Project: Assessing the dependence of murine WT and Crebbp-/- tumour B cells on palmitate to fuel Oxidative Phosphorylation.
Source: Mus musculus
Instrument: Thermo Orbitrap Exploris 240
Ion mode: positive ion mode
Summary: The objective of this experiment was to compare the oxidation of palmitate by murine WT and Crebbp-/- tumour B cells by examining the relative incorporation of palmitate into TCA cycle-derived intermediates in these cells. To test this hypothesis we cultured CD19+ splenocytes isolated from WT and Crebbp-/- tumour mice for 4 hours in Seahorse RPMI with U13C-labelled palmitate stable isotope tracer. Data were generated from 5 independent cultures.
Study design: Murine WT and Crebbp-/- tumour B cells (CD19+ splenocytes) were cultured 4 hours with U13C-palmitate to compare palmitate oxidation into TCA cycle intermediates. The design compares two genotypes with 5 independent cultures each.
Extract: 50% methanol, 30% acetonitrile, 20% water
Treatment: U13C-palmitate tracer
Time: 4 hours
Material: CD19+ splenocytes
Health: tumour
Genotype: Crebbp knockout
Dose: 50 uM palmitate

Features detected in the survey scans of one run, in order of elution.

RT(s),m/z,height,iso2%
550,600.922,8.2e4,-
550,359.962,5.8e4,-
550,481.885,2.0e5,-
550,557.880,1.1e5,-
550,655.857,6.5e4,-
551,459.903,8.5e5,-
551,337.980,7.7e4,-
551,240.003,7.5e4,-
551,443.943,7.1e4,-
551,435.957,6.4e4,-
553,196.961,2.3e5,-
553,98.984,1.3e5,-
553,507.919,1.0e5,-
553,409.942,9.8e4,-
553,599.836,9.2e4,-
553,294.938,8.5e4,-
553,605.896,7.7e4,-
553,311.965,7.2e4,-
553,588.869,6.8e4,-
554,116.011,1.2e5,-
554,490.892,8.0e4,-
554,653.787,7.8e4,-
554,314.075,6.9e4,-
554,612.814,6.0e4,-
554,418.857,5.8e4,-
555,194.118,1.2e6,-
555,433.887,6.7e5,-
555,186.124,6.0e5,-
555,400.901,1.3e5,-
555,392.915,1.3e5,-
555,213.988,5.7e4,-
556,414.897,1.1e5,-
556,629.841,9.9e4,-
557,514.838,1.9e5,-
557,531.864,1.7e5,-
557,658.742,6.0e4,-
557,418.865,5.8e4,-
558,654.771,1.6e5,-
558,573.820,1.2e5,-
558,120.966,6.6e4,-
559,438.843,6.7e5,-
559,279.686,1.1e5,-
559,417.860,8.5e4,-
559,476.827,5.8e4,-
560,218.943,7.5e4,-
560,540.834,7.3e4,-
561,414.884,3.7e5,-
561,556.794,1.0e5,-
561,578.776,8.9e4,-
561,536.819,8.0e4,-
562,353.921,1.7e5,-
562,676.753,7.5e4,-
562,194.085,6.6e5,-
562,324.059,2.2e5,-
562,416.882,5.9e4,-
563,447.068,7.9e5,7
563,528.839,1.7e5,-
564,336.894,5.4e5,-
564,627.949,1.5e5,-
564,626.816,8.0e4,-
565,631.150,2.2e5,-
565,633.156,1.1e5,-
565,649.930,1.0e5,-
566,74.096,3.4e5,-
567,358.876,2.4e5,-
567,97.040,5.9e4,-
568,460.825,1.3e5,-
568,212.052,5.9e4,-
569,634.797,6.7e4,-
570,243.027,5.4e4,-
572,170.129,9.6e4,-
573,430.862,3.2e5,-
575,194.085,7.6e5,-
575,665.040,1.5e5,24
575,175.133,5.7e4,-
576,584.089,1.0e6,18
576,405.010,4.6e5,14
576,589.045,2.6e5,18
576,567.063,6.4e4,-
576,502.987,5.8e4,-
577,212.090,3.9e5,-
577,687.021,6.2e4,-
578,639.125,2.3e5,-
578,291.130,1.2e5,-
579,118.086,9.3e5,-
579,194.085,9.2e5,-
579,419.316,6.7e4,-
579,293.137,5.5e4,-
581,338.902,8.8e4,-
581,527.996,8.5e4,-
581,550.821,6.4e4,-
582,212.138,7.8e4,-
582,212.109,6.8e4,-
583,194.118,1.3e6,-
583,373.912,1.1e5,-
583,436.866,1.1e5,-
583,570.795,7.0e4,-
584,569.964,6.5e4,-
584,186.016,6.4e4,-
585,364.065,5.5e5,-
585,452.844,1.0e5,-
585,386.047,9.9e4,-
585,549.990,5.8e4,-
586,332.885,9.3e4,-
587,258.663,7.6e4,-
588,332.054,1.6e5,-
588,554.818,5.9e4,-
588,370.186,5.9e4,-
589,242.642,8.5e5,-
589,194.085,7.9e5,-
589,422.036,2.7e5,15
589,436.879,6.2e4,-
589,484.277,5.7e4,-
590,261.037,7.1e4,-
591,283.019,7.7e4,-
592,212.084,1.0e5,-
593,193.133,9.4e4,-
593,259.957,6.6e4,-
593,198.112,5.8e4,-
594,240.925,1.3e5,-
594,426.992,8.4e4,-
594,262.144,6.5e4,-
595,452.013,1.1e5,-
595,354.867,7.4e4,-
596,357.934,1.2e5,-
596,478.835,1.1e5,-
596,183.102,7.2e4,-
597,641.950,5.7e4,-
597,591.946,5.5e4,-
598,456.841,5.7e4,-
599,489.998,8.3e4,-
599,300.984,7.7e4,-
599,856.041,6.5e4,-
600,275.935,1.5e5,-
600,445.996,5.7e4,-
601,194.118,1.2e6,-
601,118.086,7.1e5,-
601,380.858,1.4e5,-
601,379.916,6.0e4,-
602,228.123,1.1e5,-
605,199.128,9.4e4,-
606,194.118,1.2e6,-
606,194.085,8.4e5,-
606,291.082,1.1e5,-
608,570.999,6.8e4,-
609,404.026,1.5e5,-
610,194.085,8.5e5,-
610,185.112,7.9e4,-
610,238.038,5.6e4,-
611,508.003,6.3e5,-
611,265.112,8.9e4,-
611,229.199,6.6e4,-
611,397.165,5.4e4,-
612,384.221,1.9e5,-
612,746.099,7.6e4,-
613,590.090,8.5e4,-
614,194.085,9.1e5,-
614,212.088,4.4e5,-
614,212.052,9.7e4,-
614,529.973,8.8e4,-
614,444.032,7.1e4,-
615,613.160,1.0e5,-
616,559.158,1.8e5,-
617,212.089,3.8e5,-
618,102.091,6.7e4,-
618,212.110,5.6e4,-
619,194.085,8.7e5,-
619,215.094,2.0e5,-
622,186.124,5.7e5,-
623,142.939,1.1e5,-
623,206.117,1.0e5,-
624,452.003,7.6e4,-
624,278.910,6.3e4,-
625,354.027,7.9e4,-
625,212.137,7.1e4,-
626,529.985,1.5e5,-
626,290.072,5.4e4,-
627,198.120,3.1e5,-
627,100.077,1.2e5,-
630,194.085,8.5e5,-
630,215.094,1.9e5,-
630,175.133,6.1e4,-
632,92.071,1.5e5,-
632,212.138,7.3e4,-
633,203.150,5.2e5,-
634,410.031,1.2e5,-
639,606.085,7.3e4,-
640,194.085,7.9e5,-
641,444.032,1.8e5,-
644,486.281,8.7e4,-
645,194.085,8.7e5,-
646,543.142,7.6e4,-
647,212.052,8.2e4,-
648,190.107,2.1e5,-
648,262.907,1.5e5,-
649,177.958,9.0e4,-
649,281.939,6.2e4,-
649,289.139,5.8e4,-
650,194.118,1.2e6,-
650,194.085,8.8e5,-
651,188.176,6.5e4,-
651,212.110,5.8e4,-
653,194.085,8.5e5,-
654,194.118,1.2e6,-
656,118.086,6.1e5,-
656,212.088,3.9e5,-
656,247.094,9.5e4,-
657,338.342,6.6e4,-
658,212.089,3.7e5,-
658,142.948,2.2e5,-
658,502.003,5.7e4,-
659,189.160,9.7e5,-
659,300.892,9.1e4,-
659,185.128,6.7e4,-
659,256.890,5.4e4,-
660,212.052,6.9e4,-
661,226.180,6.7e4,-
662,194.118,1.2e6,-
662,369.250,1.0e5,-
662,212.138,8.6e4,-
663,215.094,2.0e5,-
665,118.086,6.7e5,-
665,376.849,5.6e4,-
665,176.924,5.6e4,-
666,186.124,5.1e5,-
666,179.128,9.3e4,-
667,194.085,9.5e5,-
667,357.250,2.1e5,-
667,297.917,6.6e4,-
670,276.196,4.8e5,-
670,228.196,4.4e5,-
670,212.089,4.2e5,-
670,406.222,7.3e4,-
670,350.327,5.8e4,-
674,598.068,8.0e4,-
675,243.158,8.5e4,-
675,714.644,7.6e4,-
676,218.984,2.1e5,-
676,244.191,8.6e4,-
680,212.088,4.2e5,-
680,354.036,1.9e5,-
681,133.097,2.1e5,-
686,194.118,1.1e6,-
687,118.086,6.8e5,-
688,194.085,9.5e5,-
689,215.094,1.7e5,-
689,323.175,7.3e4,-
692,217.950,1.2e5,-
694,186.124,5.2e5,-
696,473.995,5.4e4,-
699,201.973,1.1e5,-
700,203.007,2.1e5,-
704,194.118,1.2e6,-
704,382.201,1.7e5,-
706,261.121,7.3e4,-
708,194.085,8.9e5,-
708,467.978,5.8e4,-
709,406.203,7.8e4,-
710,255.098,8.4e4,-
711,315.301,6.1e4,-
714,246.181,4.8e5,-
715,186.124,4.9e5,-
715,212.090,3.7e5,-
715,220.926,8.8e4,-
717,118.086,7.1e5,-
717,405.200,3.3e5,-
720,223.955,6.6e4,-
723,118.086,6.4e5,-
723,212.052,7.8e4,-
723,421.174,6.4e4,-
725,194.118,1.2e6,-
725,212.108,8.0e4,-
726,194.085,9.3e5,-
726,186.124,4.7e5,-
726,212.088,4.5e5,-
727,212.139,7.6e4,-
728,315.159,3.7e5,-
731,358.201,4.1e5,-
731,97.991,2.5e5,-
732,147.113,4.6e5,-
732,130.086,1.1e5,-
733,332.041,5.7e4,-
734,194.085,8.6e5,-
734,118.086,6.9e5,-
734,461.139,7.6e4,-
734,175.133,6.3e4,-
735,425.179,8.5e4,-
735,84.081,7.9e4,-
735,447.161,6.6e4,-
736,343.165,8.1e4,-
737,194.118,1.1e6,-
737,215.094,2.0e5,-
737,128.082,1.9e5,-
737,370.001,9.1e4,-
737,251.054,5.9e4,-
739,194.085,8.8e5,-
741,203.081,2.5e5,-
742,186.124,4.9e5,-
743,176.122,3.7e5,-
744,118.086,6.6e5,-
745,316.285,5.6e4,-
747,176.116,2.4e5,-
748,102.055,3.2e5,-
749,118.086,7.0e5,-
749,212.139,7.7e4,-
749,144.066,6.1e4,-
749,169.097,5.4e4,-
750,238.643,1.1e5,-
751,175.124,3.4e5,-
751,175.151,7.2e4,-
752,194.085,9.2e5,-
752,423.183,6.8e5,-
752,186.124,4.8e5,-
752,175.114,3.2e5,-
753,597.295,3.4e5,-
753,349.231,7.2e4,-
754,176.116,6.6e5,-
754,197.101,4.6e5,-
754,127.098,2.7e5,-
754,295.078,1.3e5,-
754,219.083,1.2e5,-
754,368.196,1.0e5,-
754,317.060,9.7e4,-
754,254.092,9.5e4,-
754,705.940,6.3e4,-
755,130.098,4.1e5,-
755,158.092,2.0e5,-
755,238.115,9.1e4,-
755,174.087,8.9e4,-
756,194.118,1.2e6,-
756,175.114,3.9e5,-
756,212.088,3.6e5,-
756,175.108,7.8e4,-
756,157.108,7.3e4,-
756,408.189,5.5e4,-
757,598.298,9.0e4,-
757,177.126,8.4e4,-
759,194.085,8.9e5,-
761,709.935,6.6e4,-
762,186.124,4.4e5,-
762,301.147,6.4e4,-
762,175.132,6.1e4,-
763,118.086,6.5e5,-
763,212.089,3.5e5,-
763,172.133,8.8e4,-
763,212.137,7.9e4,-
766,617.949,6.1e4,-
771,100.078,5.9e4,-
772,194.118,1.2e6,-
772,194.085,8.6e5,-
773,175.123,2.0e5,-
773,618.074,6.3e4,-
774,212.089,3.8e5,-
776,161.107,3.3e5,-
780,706.084,6.3e4,-
782,706.226,6.2e4,-
782,828.424,5.4e4,-
783,354.023,5.9e4,-
784,186.124,5.4e5,-
785,194.118,1.3e6,-
785,194.085,1.1e6,-
785,118.086,8.5e5,-
785,88.076,3.1e5,-
787,198.905,6.3e4,-
788,175.133,6.3e4,-
792,194.085,8.3e5,-
793,621.444,5.9e4,-
796,828.257,1.2e5,-
796,292.142,8.8e4,-
798,194.118,1.2e6,-
799,186.124,4.7e5,-
800,175.119,5.8e5,-
801,194.085,9.6e5,-
802,710.365,8.0e4,-
804,710.222,9.4e4,-
804,621.444,6.5e4,-
805,118.086,6.8e5,-
805,709.792,1.3e5,-
805,126.055,6.5e4,-
806,194.085,9.1e5,-
808,194.118,1.1e6,-
808,827.922,8.9e4,-
809,123.040,2.8e5,-
809,828.090,9.4e4,-
809,261.121,6.4e4,-
811,621.194,8.2e4,-
812,710.078,1.6e5,-
813,100.075,1.3e5,-
814,186.124,4.2e5,-
814,709.935,1.5e5,-
814,621.569,6.5e4,-
816,194.118,1.2e6,-
816,212.084,8.6e4,-
816,828.424,6.7e4,-
818,194.085,8.8e5,-
819,118.086,6.7e5,-
825,194.085,9.5e5,-
825,97.991,3.0e5,-
825,139.018,1.8e5,-
825,212.138,6.5e4,-
